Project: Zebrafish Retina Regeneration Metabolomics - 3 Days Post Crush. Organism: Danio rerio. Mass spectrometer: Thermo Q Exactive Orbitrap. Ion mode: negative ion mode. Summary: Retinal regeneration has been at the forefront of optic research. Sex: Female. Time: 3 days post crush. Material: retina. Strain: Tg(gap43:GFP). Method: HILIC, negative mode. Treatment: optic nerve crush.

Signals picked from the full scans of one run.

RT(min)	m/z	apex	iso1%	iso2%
4.88	158.942	5.3e4	-	-
4.88	216.979	2.9e4	-	-
4.88	195.910	2.2e4	-	-
4.91	142.974	7.5e4	-	-
4.91	332.954	6.1e4	-	-
4.91	312.936	2.9e4	-	-
4.91	218.999	2.5e4	-	-
4.91	252.884	2.4e4	-	-
4.93	116.941	4.0e4	-	-
4.95	289.909	4.2e4	-	-
4.95	116.914	3.6e4	-	-
4.95	247.171	3.1e4	-	-
4.95	148.051	2.6e4	-	-
4.97	330.902	6.1e4	-	-
4.97	270.936	5.3e4	-	-
4.97	408.880	3.6e4	-	-
4.97	134.024	2.9e4	-	-
4.97	181.050	2.4e4	-	-
4.97	510.849	2.2e4	-	-
4.97	300.010	1.7e4	-	-
4.98	132.953	6.2e4	-	-
4.98	194.901	4.7e4	-	-
4.98	90.009	3.3e4	-	-
5.00	333.951	4.5e4	-	-
5.00	254.949	4.0e4	-	-
5.00	111.044	2.4e4	-	-
5.00	159.892	2.0e4	-	-
5.02	158.988	8.1e4	-	-
5.02	172.105	3.4e4	-	-
5.02	257.016	2.2e4	-	-
5.04	116.071	6.3e4	-	-
5.04	183.102	4.0e4	-	-
5.04	221.082	3.3e4	-	-
5.04	159.893	2.4e4	-	-
5.05	144.923	1.4e5	-	-
5.05	172.961	2.4e4	-	-
5.05	128.004	2.3e4	-	-
5.07	105.018	2.3e5	-	-
5.07	287.912	1.1e5	-	-
5.07	211.931	7.2e4	-	-
5.07	219.978	4.1e4	-	-
5.07	139.003	3.5e4	-	-
5.07	294.180	2.2e4	-	-
5.09	171.019	1.3e5	-	-
5.09	91.003	4.0e4	-	-
5.09	252.979	3.8e4	-	-
5.09	410.828	3.3e4	-	-
5.09	74.024	2.2e4	-	-
5.11	121.943	3.4e4	-	-
5.11	89.025	2.8e4	-	-
5.12	99.925	1.9e5	-	-
5.12	196.904	1.4e5	-	-
5.12	352.858	9.3e4	-	-
5.12	390.915	6.9e4	-	-
5.12	369.872	6.5e4	-	-
5.12	332.851	3.2e4	-	-
5.12	290.906	2.6e4	-	-
5.12	270.899	2.5e4	-	-
5.12	242.080	2.3e4	-	-
5.12	348.876	2.3e4	-	-
5.12	105.037	2.2e4	-	-
5.14	330.893	5.3e4	-	-
5.14	346.879	4.7e4	-	-
5.14	194.910	4.6e4	-	-
5.14	450.881	3.4e4	-	-
5.14	181.991	3.3e4	-	-
5.14	328.960	2.8e4	-	-
5.14	136.862	2.7e4	-	-
5.16	237.950	9.2e4	-	-
5.16	130.086	7.9e4	-	-
5.16	370.924	5.9e4	-	-
5.16	158.090	3.8e4	-	-
5.16	119.036	3.6e4	-	-
5.16	330.957	2.9e4	-	-
5.16	237.958	2.6e4	-	-
5.18	364.890	1.2e5	-	-
5.18	212.928	6.4e4	-	-
5.18	426.844	4.6e4	-	-
5.18	490.874	3.9e4	-	-
5.18	426.789	3.2e4	-	-
5.18	550.841	2.6e4	-	-
5.19	428.839	1.0e5	-	-
5.19	374.895	1.0e5	-	-
5.19	374.993	6.7e4	-	-
5.19	334.939	5.7e4	-	-
5.19	172.961	3.4e4	-	-
5.19	257.016	3.3e4	-	-
5.19	178.972	2.5e4	-	-
5.19	97.028	1.9e4	-	-
5.19	126.055	1.9e4	-	-
5.21	434.862	8.4e4	-	-
5.21	270.927	7.0e4	-	-
5.21	76.969	6.4e4	-	-
5.21	366.822	4.5e4	-	-
5.21	468.838	3.8e4	-	-
5.21	472.918	3.1e4	-	-
5.21	412.906	3.0e4	-	-
5.23	234.922	2.3e5	-	-
5.23	311.902	1.9e5	11	-
5.23	335.952	1.3e5	24	-
